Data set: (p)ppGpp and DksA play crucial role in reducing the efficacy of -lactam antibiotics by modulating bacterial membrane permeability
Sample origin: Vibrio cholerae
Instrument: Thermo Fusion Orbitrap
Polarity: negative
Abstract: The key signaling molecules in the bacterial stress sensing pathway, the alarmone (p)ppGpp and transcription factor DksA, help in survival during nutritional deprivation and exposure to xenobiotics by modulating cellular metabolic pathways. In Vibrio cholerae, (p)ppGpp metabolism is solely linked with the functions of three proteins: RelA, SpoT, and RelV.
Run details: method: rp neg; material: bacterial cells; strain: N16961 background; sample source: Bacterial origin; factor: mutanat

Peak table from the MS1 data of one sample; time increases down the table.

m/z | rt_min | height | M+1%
288.877 | 1.73 | 3.7e3 | -
420.869 | 1.73 | 3.5e3 | -
365.849 | 1.73 | 3.3e3 | -
366.870 | 1.73 | 3.2e3 | -
257.914 | 1.76 | 3.3e4 | -
229.874 | 1.76 | 3.0e4 | -
150.983 | 1.76 | 1.4e4 | -
163.897 | 1.76 | 1.1e4 | -
220.009 | 1.76 | 1.1e4 | -
272.958 | 1.76 | 8.1e3 | -
178.073 | 1.76 | 6.7e3 | -
159.879 | 1.76 | 6.6e3 | -
366.071 | 1.76 | 6.0e3 | -
223.902 | 1.76 | 5.9e3 | -
177.040 | 1.76 | 5.0e3 | -
185.994 | 1.76 | 4.9e3 | -
162.982 | 1.76 | 4.8e3 | -
327.859 | 1.76 | 4.2e3 | -
217.850 | 1.76 | 4.0e3 | -
243.099 | 1.79 | 3.2e4 | 15
267.848 | 1.79 | 2.9e4 | -
207.919 | 1.79 | 1.5e4 | -
420.841 | 1.79 | 1.4e4 | -
232.932 | 1.79 | 1.2e4 | -
325.862 | 1.79 | 1.2e4 | -
261.851 | 1.79 | 1.2e4 | -
224.909 | 1.79 | 8.5e3 | -
411.881 | 1.79 | 4.6e3 | -
141.056 | 1.79 | 3.8e3 | -
370.886 | 1.79 | 3.6e3 | -
290.874 | 1.79 | 3.4e3 | -
330.131 | 1.79 | 3.3e3 | -
153.912 | 1.79 | 3.1e3 | -
277.877 | 1.82 | 9.8e3 | -
289.886 | 1.82 | 7.4e3 | -
185.866 | 1.82 | 6.2e3 | -
443.866 | 1.82 | 6.1e3 | -
190.888 | 1.82 | 4.8e3 | -
165.894 | 1.82 | 4.2e3 | -
160.061 | 1.85 | 3.1e4 | -
208.935 | 1.85 | 8.5e3 | -
288.120 | 1.85 | 8.3e3 | -
488.829 | 1.85 | 7.9e3 | -
186.898 | 1.85 | 7.8e3 | -
194.856 | 1.85 | 6.5e3 | -
326.961 | 1.85 | 6.3e3 | -
114.990 | 1.85 | 5.6e3 | -
223.963 | 1.85 | 5.5e3 | -
231.099 | 1.85 | 4.9e3 | -
196.944 | 1.85 | 4.6e3 | -
320.886 | 1.85 | 3.8e3 | -
373.919 | 1.85 | 3.8e3 | -
359.871 | 1.85 | 2.7e3 | -
74.025 | 1.85 | 2.7e3 | -
277.842 | 1.88 | 2.6e4 | -
275.845 | 1.88 | 2.4e4 | -
250.979 | 1.88 | 2.0e4 | -
252.997 | 1.88 | 1.8e4 | -
161.009 | 1.88 | 1.5e4 | -
327.914 | 1.88 | 1.4e4 | -
285.874 | 1.88 | 1.2e4 | -
337.854 | 1.88 | 1.1e4 | -
244.962 | 1.88 | 9.8e3 | -
248.983 | 1.88 | 9.6e3 | -
355.914 | 1.88 | 9.4e3 | -
174.959 | 1.88 | 9.0e3 | -
301.937 | 1.88 | 7.7e3 | -
276.978 | 1.88 | 7.5e3 | -
297.901 | 1.88 | 7.5e3 | -
91.235 | 1.88 | 6.4e3 | -
322.922 | 1.88 | 5.8e3 | -
90.773 | 1.88 | 5.8e3 | -
260.934 | 1.88 | 5.5e3 | -
204.973 | 1.88 | 5.2e3 | -
367.907 | 1.88 | 4.8e3 | -
345.885 | 1.88 | 4.7e3 | -
100.004 | 1.88 | 4.3e3 | -
340.947 | 1.88 | 4.2e3 | -
437.831 | 1.88 | 3.9e3 | -
191.931 | 1.88 | 3.3e3 | -
511.792 | 1.88 | 3.1e3 | -
88.012 | 1.88 | 3.0e3 | -
235.960 | 1.88 | 2.5e3 | -
277.937 | 1.91 | 2.8e4 | -
172.962 | 1.91 | 2.4e4 | -
296.915 | 1.91 | 1.7e4 | -
159.030 | 1.91 | 1.7e4 | -
335.857 | 1.91 | 1.5e4 | -
236.927 | 1.91 | 1.3e4 | -
231.015 | 1.91 | 1.2e4 | -
133.050 | 1.91 | 1.2e4 | -
272.961 | 1.91 | 1.1e4 | -
214.929 | 1.91 | 8.7e3 | -
287.871 | 1.91 | 8.3e3 | -
395.901 | 1.91 | 8.0e3 | -
421.884 | 1.91 | 6.0e3 | -
298.910 | 1.91 | 5.0e3 | -
73.970 | 1.91 | 4.8e3 | -
225.927 | 1.91 | 4.3e3 | -
197.852 | 1.91 | 3.4e3 | -
